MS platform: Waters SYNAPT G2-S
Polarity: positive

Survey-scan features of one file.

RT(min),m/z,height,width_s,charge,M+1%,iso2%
9.10,253.145,9.9e1,24,-,-,-
9.14,245.079,2.8e2,36,-,-,-
9.14,218.107,1.4e2,25,-,-,-
9.20,239.087,1.3e2,27,-,-,-
9.25,257.135,2.3e2,54,-,-,-
9.25,355.277,1.4e2,17,-,-,-
9.28,171.101,2.4e2,19,-,-,-
9.28,158.096,1.6e2,124,-,-,-
9.28,193.132,1.3e2,34,-,-,-
9.28,165.112,9.2e1,31,-,-,-
9.36,137.071,1.5e2,46,-,-,-
9.36,105.034,1.4e2,59,-,-,-
9.42,117.102,2.6e2,47,-,-,-
9.42,443.334,1.2e2,29,-,-,-
9.46,195.087,3.4e2,86,-,-,-
9.46,194.118,2.2e2,24,-,-,-
9.46,125.073,1.7e2,24,-,-,-
9.46,142.018,1.6e2,21,-,-,-
9.53,399.308,3.7e2,17,-,-,-
9.53,349.035,1.7e2,93,-,-,-
9.53,253.141,1.4e2,55,-,-,-
9.53,124.074,1.2e2,27,-,-,-
9.53,114.074,1.1e2,25,-,-,-
9.53,315.181,1.0e2,25,-,-,-
9.59,256.263,2.6e2,14,-,-,-
9.59,175.097,2.0e2,21,-,-,-
9.59,108.055,1.9e2,21,-,-,-
9.59,151.074,1.7e2,44,-,-,-
9.65,114.066,2.4e2,44,-,-,-
9.65,158.096,1.9e2,15,-,-,-
9.65,230.247,1.8e2,39,-,-,-
9.71,331.210,1.8e2,38,-,-,-
9.71,247.130,1.7e2,59,-,-,-
9.71,138.084,1.6e2,29,-,-,-
9.76,247.117,2.1e2,36,-,-,-
9.76,118.040,2.1e2,17,-,-,-
9.76,327.075,1.9e2,44,-,-,-
9.76,165.090,1.4e2,30,-,-,-
9.76,421.145,1.1e2,38,-,-,-
9.84,153.091,1.7e2,63,-,-,-
9.84,362.925,1.6e2,30,-,-,-
9.84,106.004,1.5e2,34,-,-,-
9.84,151.087,1.1e2,28,-,-,-
9.88,375.215,2.3e2,20,-,-,-
9.88,273.094,2.3e2,37,-,-,-
9.88,125.108,1.9e2,60,-,-,-
9.88,106.053,1.2e2,21,-,-,-
9.90,166.085,2.7e2,31,-,-,-
9.90,136.075,2.6e2,38,-,-,-
9.90,221.116,1.9e2,16,-,-,-
9.92,313.087,3.0e2,58,-,-,-
9.92,138.086,2.4e2,84,-,-,-
9.92,240.231,2.2e2,32,-,-,-
9.92,189.051,2.0e2,34,-,-,-
9.92,107.049,1.3e2,27,-,-,-
9.92,169.086,1.0e2,55,-,-,-
10.00,184.889,2.7e2,57,-,-,-
10.05,245.112,2.6e2,16,-,-,-
10.05,181.072,2.5e2,30,-,-,-
10.05,117.102,2.3e2,16,-,-,-
10.05,146.981,1.8e2,102,-,-,-
10.07,279.093,3.5e2,30,-,-,-
10.07,138.066,3.4e2,28,-,-,-
10.07,187.128,3.3e2,23,-,-,-
10.07,100.076,2.0e2,58,-,-,-
10.07,123.092,1.8e2,40,-,-,-
10.11,118.066,3.5e2,27,-,-,-
10.11,257.135,1.7e2,27,-,-,-
10.11,256.263,1.4e2,16,-,-,-
10.16,273.166,3.7e2,90,-,-,-
10.16,311.122,2.6e2,28,-,-,-
10.16,130.087,2.3e2,33,-,-,-
10.16,162.102,1.4e2,25,-,-,-
10.18,311.129,2.8e2,25,-,-,-
10.18,197.103,2.7e2,61,-,-,-
10.18,157.083,2.7e2,27,-,-,-
10.18,240.233,2.5e2,60,-,-,-
10.18,114.092,1.8e2,26,-,-,-
10.18,161.096,1.6e2,55,-,-,-
10.26,147.079,2.3e2,30,-,-,-
10.26,237.182,1.7e2,56,-,-,-
10.26,238.224,1.6e2,51,-,-,-
10.26,462.857,1.5e2,39,-,-,-
10.26,144.081,1.3e2,21,-,-,-
10.32,175.094,2.6e2,43,-,-,-
10.32,137.071,2.1e2,22,-,-,-
10.34,127.087,2.7e2,26,-,-,-
10.34,111.092,2.4e2,137,-,-,-
10.34,165.089,1.9e2,24,-,-,-
10.34,332.329,1.4e2,11,-,-,-
10.37,108.056,3.3e2,20,-,-,-
10.37,235.170,2.6e2,17,-,-,-
10.37,375.212,2.1e2,28,-,-,-
10.37,362.928,1.9e2,16,-,-,-
10.37,106.950,1.9e2,46,-,-,-
10.37,115.964,1.3e2,25,-,-,-
10.42,253.143,2.4e2,10,-,-,-
10.42,177.113,2.4e2,20,-,-,-
10.42,307.151,2.1e2,49,-,-,-
10.42,247.131,2.0e2,31,-,-,-
